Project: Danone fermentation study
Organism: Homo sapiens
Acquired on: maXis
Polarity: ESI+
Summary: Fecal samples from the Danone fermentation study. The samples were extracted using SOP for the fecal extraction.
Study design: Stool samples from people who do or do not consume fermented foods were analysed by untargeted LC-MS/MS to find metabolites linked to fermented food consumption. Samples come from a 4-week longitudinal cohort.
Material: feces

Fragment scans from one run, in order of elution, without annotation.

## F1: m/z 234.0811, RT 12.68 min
mass_to_charge:133.0858, I:20
mass_to_charge:161.9956, I:19
mass_to_charge:170.9121, I:19
mass_to_charge:172.9542, I:24
mass_to_charge:186.9473, I:20
mass_to_charge:190.9646, I:22
mass_to_charge:210.9292, I:25
mass_to_charge:211.9417, I:79
mass_to_charge:229.9295, I:39
mass_to_charge:234.0777, I:100

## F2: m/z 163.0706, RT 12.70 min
mass_to_charge:99.0481, I:23
mass_to_charge:105.0338, I:100
mass_to_charge:113.9630, I:14
mass_to_charge:138.9524, I:27
mass_to_charge:139.9770, I:17
mass_to_charge:140.0307, I:16
mass_to_charge:143.0029, I:12
mass_to_charge:154.9875, I:12

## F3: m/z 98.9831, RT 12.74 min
mass_to_charge:77.9938, I:7
mass_to_charge:87.0042, I:43
mass_to_charge:88.9518, I:6
mass_to_charge:90.8838, I:7
mass_to_charge:96.0091, I:28
mass_to_charge:98.9831, I:100

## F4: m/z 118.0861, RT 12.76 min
mass_to_charge:76.9349, I:10
mass_to_charge:118.0872, I:100

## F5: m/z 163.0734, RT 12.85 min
mass_to_charge:91.0550, I:9
mass_to_charge:102.0559, I:6
mass_to_charge:105.0333, I:48
mass_to_charge:106.0404, I:6
mass_to_charge:106.9304, I:7
mass_to_charge:113.9642, I:6
mass_to_charge:134.0696, I:7
mass_to_charge:145.0891, I:7
mass_to_charge:163.0749, I:100

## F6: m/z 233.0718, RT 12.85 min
mass_to_charge:105.0313, I:100
mass_to_charge:116.9657, I:27
mass_to_charge:160.9926, I:27
mass_to_charge:191.9482, I:43
mass_to_charge:198.9855, I:25
mass_to_charge:208.9995, I:34
mass_to_charge:209.0625, I:54
mass_to_charge:210.9391, I:33
mass_to_charge:210.9902, I:34
mass_to_charge:211.9388, I:26

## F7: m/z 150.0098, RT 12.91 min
mass_to_charge:77.0407, I:10
mass_to_charge:91.0585, I:7
mass_to_charge:95.0520, I:6
mass_to_charge:104.0061, I:6
mass_to_charge:105.0336, I:100
mass_to_charge:121.9643, I:8
mass_to_charge:125.9438, I:10
mass_to_charge:132.0039, I:11
mass_to_charge:140.0293, I:11
mass_to_charge:150.0136, I:41

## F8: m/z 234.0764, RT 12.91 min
mass_to_charge:105.0322, I:57
mass_to_charge:136.0089, I:40
mass_to_charge:168.8581, I:58
mass_to_charge:170.9127, I:62
mass_to_charge:188.9203, I:66
mass_to_charge:191.9140, I:40
mass_to_charge:211.9386, I:100
mass_to_charge:211.9727, I:46
mass_to_charge:215.0205, I:37
mass_to_charge:219.0789, I:46

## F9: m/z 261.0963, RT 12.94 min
mass_to_charge:115.9573, I:58
mass_to_charge:118.9163, I:58
mass_to_charge:136.9339, I:87
mass_to_charge:167.0014, I:67
mass_to_charge:177.1355, I:46
mass_to_charge:184.9891, I:50
mass_to_charge:215.0257, I:71
mass_to_charge:247.0053, I:100
mass_to_charge:252.9585, I:48
mass_to_charge:254.8932, I:85

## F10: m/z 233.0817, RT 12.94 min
mass_to_charge:105.0340, I:12
mass_to_charge:113.0313, I:2
mass_to_charge:157.0480, I:2
mass_to_charge:157.0858, I:3
mass_to_charge:163.0289, I:2
mass_to_charge:192.9796, I:2
mass_to_charge:197.0148, I:5
mass_to_charge:198.0171, I:3
mass_to_charge:215.0188, I:7
mass_to_charge:233.0784, I:100

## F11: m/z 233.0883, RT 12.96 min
mass_to_charge:77.0343, I:21
mass_to_charge:105.0315, I:100
mass_to_charge:106.0372, I:26
mass_to_charge:114.0516, I:28
mass_to_charge:162.9665, I:20
mass_to_charge:191.0167, I:26
mass_to_charge:197.0119, I:54
mass_to_charge:209.0332, I:35
mass_to_charge:210.9412, I:23
mass_to_charge:215.0274, I:22

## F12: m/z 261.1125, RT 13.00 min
mass_to_charge:106.0361, I:10
mass_to_charge:134.9392, I:6
mass_to_charge:147.1162, I:8
mass_to_charge:154.9418, I:8
mass_to_charge:169.0132, I:11
mass_to_charge:174.9588, I:10
mass_to_charge:213.9323, I:7
mass_to_charge:215.0246, I:8
mass_to_charge:256.9579, I:6
mass_to_charge:261.1108, I:100

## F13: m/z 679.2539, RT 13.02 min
mass_to_charge:163.0789, I:4
mass_to_charge:295.0281, I:4
mass_to_charge:337.1048, I:76
mass_to_charge:338.1082, I:13
mass_to_charge:365.1360, I:100
mass_to_charge:366.1412, I:30
mass_to_charge:416.9121, I:4
mass_to_charge:459.2636, I:4
mass_to_charge:494.3886, I:5
mass_to_charge:637.5403, I:5
